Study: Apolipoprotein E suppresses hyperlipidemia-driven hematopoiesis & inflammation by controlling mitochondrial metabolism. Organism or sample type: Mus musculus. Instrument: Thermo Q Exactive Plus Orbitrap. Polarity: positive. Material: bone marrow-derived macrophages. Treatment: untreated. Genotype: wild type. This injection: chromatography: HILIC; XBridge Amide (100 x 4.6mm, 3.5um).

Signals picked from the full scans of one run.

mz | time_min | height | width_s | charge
281.0992 | 5.15 | 5.8e4 | 25 | -
796.6173 | 5.15 | 5.1e4 | 39 | -
362.2415 | 5.15 | 5.1e4 | 12 | -
170.0755 | 5.18 | 1.3e5 | 20 | -
352.1321 | 5.18 | 1.3e5 | 22 | -
319.1151 | 5.18 | 1.1e5 | 32 | -
170.0736 | 5.18 | 1.1e5 | 17 | -
194.0786 | 5.18 | 7.5e4 | 68 | -
171.0784 | 5.18 | 6.0e4 | 15 | -
282.1465 | 5.21 | 1.8e5 | 22 | -
336.1095 | 5.21 | 7.0e4 | 24 | -
112.8957 | 5.24 | 3.2e5 | 58 | -
283.0942 | 5.24 | 2.4e5 | 85 | -
249.0289 | 5.24 | 1.6e5 | 29 | -
176.0706 | 5.24 | 6.1e4 | 34 | -
267.0061 | 5.24 | 6.0e4 | 42 | -
293.1356 | 5.24 | 5.4e4 | 32 | -
210.1584 | 5.24 | 5.1e4 | 47 | -
836.5411 | 5.27 | 7.2e4 | 17 | -
187.1191 | 5.27 | 6.7e4 | 34 | -
315.0869 | 5.27 | 6.0e4 | 56 | -
373.0613 | 5.30 | 1.2e5 | 22 | -
838.5556 | 5.30 | 7.6e4 | 14 | 1
357.0872 | 5.30 | 6.9e4 | 25 | -
251.0775 | 5.30 | 6.5e4 | 46 | -
170.0892 | 5.30 | 6.2e4 | 22 | -
840.5691 | 5.30 | 5.5e4 | 12 | -
281.0897 | 5.32 | 4.7e5 | 82 | 1
81.9879 | 5.32 | 4.0e5 | 80 | -
233.0550 | 5.32 | 2.6e5 | 30 | -
265.1159 | 5.32 | 1.8e5 | 66 | -
331.0607 | 5.32 | 1.8e5 | 90 | -
217.0810 | 5.32 | 1.2e5 | 29 | -
812.5413 | 5.32 | 1.1e5 | 15 | 1
80.9931 | 5.32 | 9.6e4 | 68 | -
253.1410 | 5.32 | 8.5e4 | 51 | -
372.3104 | 5.32 | 6.2e4 | 12 | -
98.0713 | 5.32 | 5.8e4 | 58 | -
153.0903 | 5.32 | 4.9e4 | 47 | -
279.1201 | 5.35 | 6.3e4 | 51 | -
339.1565 | 5.35 | 6.2e4 | 49 | -
129.0658 | 5.35 | 6.0e4 | 41 | -
401.1203 | 5.35 | 5.2e4 | 15 | -
158.8432 | 5.41 | 1.6e5 | 43 | -
245.0994 | 5.41 | 7.5e4 | 41 | -
359.1671 | 5.41 | 5.8e4 | 47 | -
246.2063 | 5.44 | 2.1e5 | 42 | 1
142.8693 | 5.44 | 9.9e4 | 41 | -
259.1290 | 5.44 | 6.0e4 | 29 | -
524.3710 | 5.46 | 3.9e5 | 10 | 1
168.0656 | 5.46 | 3.0e5 | 29 | -
251.1253 | 5.46 | 2.0e5 | 97 | -
140.8713 | 5.46 | 1.0e5 | 44 | -
320.2580 | 5.46 | 8.2e4 | 51 | -
466.3288 | 5.46 | 7.1e4 | 12 | -
343.1724 | 5.46 | 6.3e4 | 34 | -
544.3397 | 5.49 | 2.2e5 | 14 | 1
522.3554 | 5.49 | 1.8e5 | 10 | 1
402.0976 | 5.49 | 1.3e5 | 48 | -
235.0132 | 5.49 | 9.4e4 | 36 | -
184.0888 | 5.49 | 9.0e4 | 41 | -
475.3251 | 5.49 | 7.9e4 | 36 | -
288.0873 | 5.49 | 5.7e4 | 54 | -
329.1568 | 5.49 | 5.6e4 | 42 | -
299.1466 | 5.49 | 5.6e4 | 32 | -
289.0333 | 5.49 | 5.2e4 | 32 | -
150.0550 | 5.52 | 6.6e4 | 25 | -
83.0638 | 5.52 | 5.0e4 | 14 | -
496.3396 | 5.55 | 7.6e5 | 10 | 1
438.2976 | 5.55 | 1.5e5 | 12 | -
225.0525 | 5.55 | 6.8e4 | 20 | -
508.3756 | 5.55 | 6.6e4 | 9 | -
203.0654 | 5.55 | 6.4e4 | 36 | -
208.1623 | 5.55 | 6.3e4 | 54 | -
304.2480 | 5.55 | 5.2e4 | 39 | -
309.1265 | 5.58 | 2.6e5 | 27 | -
156.8452 | 5.58 | 1.5e5 | 39 | -
482.3598 | 5.58 | 1.4e5 | 10 | -
219.0394 | 5.58 | 1.4e5 | 41 | -
181.1083 | 5.58 | 1.3e5 | 22 | -
530.3242 | 5.58 | 1.2e5 | 12 | -
201.1122 | 5.58 | 1.1e5 | 20 | -
303.1203 | 5.58 | 9.1e4 | 31 | -
235.0707 | 5.58 | 8.6e4 | 48 | -
141.1386 | 5.58 | 8.6e4 | 41 | -
204.1230 | 5.58 | 7.7e4 | 50 | -
345.1882 | 5.58 | 7.5e4 | 20 | -
267.0630 | 5.58 | 6.9e4 | 42 | -
247.0343 | 5.58 | 6.0e4 | 27 | -
386.1238 | 5.58 | 5.1e4 | 39 | -
295.1514 | 5.58 | 5.0e4 | 41 | -
136.9402 | 5.61 | 1.1e6 | 58 | -
502.2927 | 5.61 | 1.0e6 | 10 | 1
120.9663 | 5.61 | 8.3e5 | 58 | -
243.0992 | 5.61 | 5.0e5 | 92 | -
287.1464 | 5.61 | 4.6e5 | 22 | 1
239.0680 | 5.61 | 1.8e5 | 36 | -
482.3239 | 5.61 | 1.8e5 | 10 | -
202.9693 | 5.61 | 1.6e5 | 51 | -
528.3086 | 5.61 | 1.5e5 | 9 | -
